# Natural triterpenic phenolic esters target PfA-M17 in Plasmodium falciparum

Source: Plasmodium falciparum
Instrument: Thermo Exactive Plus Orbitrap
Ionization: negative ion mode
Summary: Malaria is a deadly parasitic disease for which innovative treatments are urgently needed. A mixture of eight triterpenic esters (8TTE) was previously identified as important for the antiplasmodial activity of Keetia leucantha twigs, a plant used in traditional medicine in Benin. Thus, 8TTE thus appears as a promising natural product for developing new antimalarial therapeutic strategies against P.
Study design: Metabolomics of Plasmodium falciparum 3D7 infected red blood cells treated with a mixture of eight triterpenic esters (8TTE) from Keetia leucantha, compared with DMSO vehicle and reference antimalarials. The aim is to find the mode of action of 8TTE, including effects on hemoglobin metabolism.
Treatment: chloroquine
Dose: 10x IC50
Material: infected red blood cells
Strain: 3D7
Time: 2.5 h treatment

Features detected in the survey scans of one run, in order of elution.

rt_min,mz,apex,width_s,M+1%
19.17,552.399,9.3e5,6,38
19.17,664.451,8.0e5,7,-
19.17,623.388,5.1e5,18,-
19.17,331.178,4.9e5,9,-
19.17,649.440,4.4e5,8,-
19.18,592.394,3.4e6,4,34
19.18,648.456,2.3e6,4,33
19.18,607.394,2.1e6,4,24
19.18,594.409,1.9e6,5,35
19.18,318.227,1.8e6,12,20
19.18,609.372,1.7e6,5,30
19.18,610.403,1.1e6,6,34
19.18,252.196,1.0e6,11,-
19.18,583.394,8.1e5,7,-
19.18,293.175,7.2e5,5,-
19.18,555.398,6.9e5,6,-
19.18,280.227,6.4e5,5,-
19.18,387.240,6.4e5,6,-
19.18,582.409,6.4e5,20,38
19.18,386.289,6.3e5,6,-
19.18,312.207,4.1e5,4,-
19.19,401.213,5.9e5,5,-
19.19,255.170,5.1e5,7,-
19.19,321.253,3.5e5,12,-
19.19,568.403,3.4e5,3,-
19.20,606.409,2.2e6,4,31
19.20,315.191,2.1e6,4,-
19.20,358.202,1.8e6,6,32
19.20,402.209,1.2e6,5,-
19.20,620.424,6.8e5,6,-
19.20,387.248,6.1e5,8,-
19.20,647.424,4.6e5,3,-
19.20,638.435,4.0e5,11,-
19.20,357.207,3.5e5,8,-
19.21,610.440,1.7e6,6,36
19.21,580.430,1.7e6,4,30
19.21,366.227,1.4e6,16,21
19.21,608.425,8.9e5,7,36
19.21,594.446,8.6e5,7,-
19.21,609.481,7.4e5,3,-
19.21,624.419,7.3e5,8,34
19.21,636.492,5.9e5,5,-
19.21,523.336,5.9e5,6,-
19.21,337.212,5.6e5,18,-
19.21,652.451,5.5e5,8,-
19.21,522.352,5.1e5,12,-
19.21,370.235,3.3e5,2,-
19.21,345.192,3.1e5,4,-
19.22,358.258,1.2e6,6,-
19.22,335.209,1.1e6,10,-
19.22,626.435,9.0e5,6,-
19.22,451.316,6.0e5,5,-
19.22,568.503,5.8e5,6,-
19.22,622.403,5.3e5,6,-
19.22,629.508,4.3e5,4,-
19.22,324.180,4.3e5,6,-
19.22,568.466,4.1e5,3,-
19.22,608.497,4.0e5,3,-
19.22,623.497,4.0e5,3,-
19.22,328.230,3.8e5,13,-
19.22,536.368,3.7e5,6,-
19.22,297.169,3.7e5,7,-
19.22,624.456,3.3e5,8,-
19.23,596.534,3.7e6,4,38
19.23,278.175,3.3e6,6,19
19.23,319.214,2.8e6,4,17
19.23,425.336,2.6e6,4,24
19.23,313.248,2.6e6,5,19
19.23,645.456,2.5e6,3,39
19.23,622.513,1.5e6,4,38
19.23,285.217,1.5e6,26,-
19.23,344.257,9.9e5,5,-
19.23,311.197,8.3e5,5,-
19.23,368.206,8.1e5,7,-
19.23,381.238,7.7e5,19,-
19.23,625.586,6.5e5,4,-
19.23,541.456,6.1e5,6,-
19.23,307.238,6.0e5,6,-
19.23,626.544,5.5e5,4,-
19.23,314.187,5.0e5,3,-
19.23,559.466,4.1e5,3,-
19.23,337.206,3.9e5,8,-
19.23,332.206,3.3e5,4,-
19.23,349.211,3.1e5,10,-
19.24,371.289,3.0e6,5,20
19.24,423.321,2.0e6,11,26
19.24,373.310,2.0e6,5,17
19.24,661.561,1.3e6,3,48
19.24,612.529,9.3e5,5,43
19.24,349.224,8.8e5,4,-
19.24,652.597,7.6e5,4,47
19.24,258.170,7.5e5,6,-
19.24,418.313,6.2e5,4,-
19.24,610.513,4.9e5,3,-
19.24,540.435,4.7e5,4,-
19.24,418.204,4.4e5,8,-
19.24,280.154,3.5e5,4,-
19.24,418.242,3.5e5,3,-
19.24,526.420,3.5e5,4,-
19.24,566.451,3.4e5,10,-
19.25,428.311,2.6e6,6,25
19.25,313.164,2.0e6,4,20
19.25,339.300,1.8e6,7,22
19.25,311.233,1.8e6,9,19
19.25,702.514,1.3e6,3,39
19.25,581.487,1.3e6,4,33
19.25,697.535,1.2e6,4,46
19.25,575.415,1.2e6,4,32
19.25,663.468,8.8e5,4,-
19.25,401.263,8.1e5,9,-
19.25,331.237,7.4e5,4,-
19.25,593.487,7.1e5,7,-
19.25,481.399,4.9e5,5,-
19.25,605.462,4.7e5,3,-
19.25,304.167,4.5e5,3,-
19.25,340.231,4.2e5,5,-
19.25,291.206,4.1e5,6,-
19.25,318.207,3.9e5,5,-
19.25,611.497,3.7e5,7,-
19.25,372.257,3.5e5,5,-
19.25,553.456,3.5e5,7,-
19.25,299.196,3.5e5,4,-
19.25,624.529,3.5e5,3,-
19.25,386.238,3.2e5,3,-
19.26,356.242,2.6e6,15,18
19.26,358.222,2.4e6,22,-
19.26,661.451,2.3e6,4,37
19.26,315.263,2.3e6,6,20
19.26,269.175,1.2e6,10,-
19.26,351.227,1.1e6,7,-
19.26,308.185,6.6e5,58,-
19.26,384.240,6.6e5,3,-
19.26,410.289,6.2e5,5,-
19.26,682.461,3.9e5,7,-
19.26,483.342,3.1e5,12,-
19.27,329.195,1.7e6,6,-
19.27,343.302,1.7e6,9,-
19.27,345.237,1.3e6,18,-
19.27,511.373,8.8e5,11,-
19.27,561.388,4.2e5,6,-
19.27,321.225,3.7e5,7,-
19.27,309.181,3.6e5,5,-
19.27,429.295,3.2e6,9,21
19.27,567.399,1.8e6,6,35
19.27,631.477,1.7e6,4,37
19.27,567.435,1.5e6,7,36
19.27,551.440,7.1e5,4,-
19.27,568.475,6.9e5,6,-
19.27,464.299,4.9e5,2,-
19.27,596.377,4.8e5,3,-
19.27,512.404,3.4e5,9,-
19.28,537.388,3.7e6,4,32
19.28,625.513,3.0e6,4,40
19.28,559.372,2.8e6,3,32
19.28,581.415,2.0e6,6,27
19.28,593.414,1.7e6,6,30
19.28,400.232,1.3e6,6,-
19.28,603.435,1.2e6,4,34
19.28,523.373,1.0e6,7,31
19.28,322.273,5.9e5,4,-
19.28,359.225,4.6e5,21,-
19.28,534.389,4.4e5,6,-
19.28,706.534,3.8e5,4,-
19.28,345.201,3.2e5,4,-
19.29,442.315,1.4e6,6,25
19.29,456.295,9.8e5,6,-
19.29,253.167,9.6e5,4,-
19.29,368.290,8.0e5,6,-
19.29,427.352,7.3e5,11,-
19.29,495.342,6.6e5,9,-
19.29,569.415,6.5e5,9,-
19.29,440.300,5.9e5,7,-
19.29,426.321,4.9e5,6,-
19.29,577.419,3.2e5,7,-
19.29,283.202,3.1e5,8,-
19.30,582.446,3.1e6,6,33
19.30,553.420,3.0e6,4,32
19.30,269.186,2.4e6,4,17
19.30,567.471,1.8e6,6,-
19.30,666.467,1.2e6,4,44
19.30,496.362,9.9e5,4,-
19.30,583.466,8.5e5,6,-
19.30,293.222,7.7e5,6,-
19.30,535.373,5.9e5,4,-
19.30,258.206,5.5e5,10,-
19.30,438.284,5.2e5,6,-
19.30,400.288,4.5e5,7,-
19.30,607.430,4.2e5,8,-
19.30,581.451,4.0e5,5,-
19.30,573.405,4.0e5,3,-
19.30,512.357,3.9e5,6,-
19.30,428.300,3.9e5,6,-
19.30,332.269,3.5e5,5,-
19.31,270.206,3.7e6,5,16
19.31,583.430,2.4e6,4,33
19.31,520.362,2.2e6,3,32
19.31,563.404,1.5e6,7,35
19.31,293.186,1.3e6,6,-
19.31,372.237,1.1e6,9,-
19.31,333.217,9.0e5,5,-
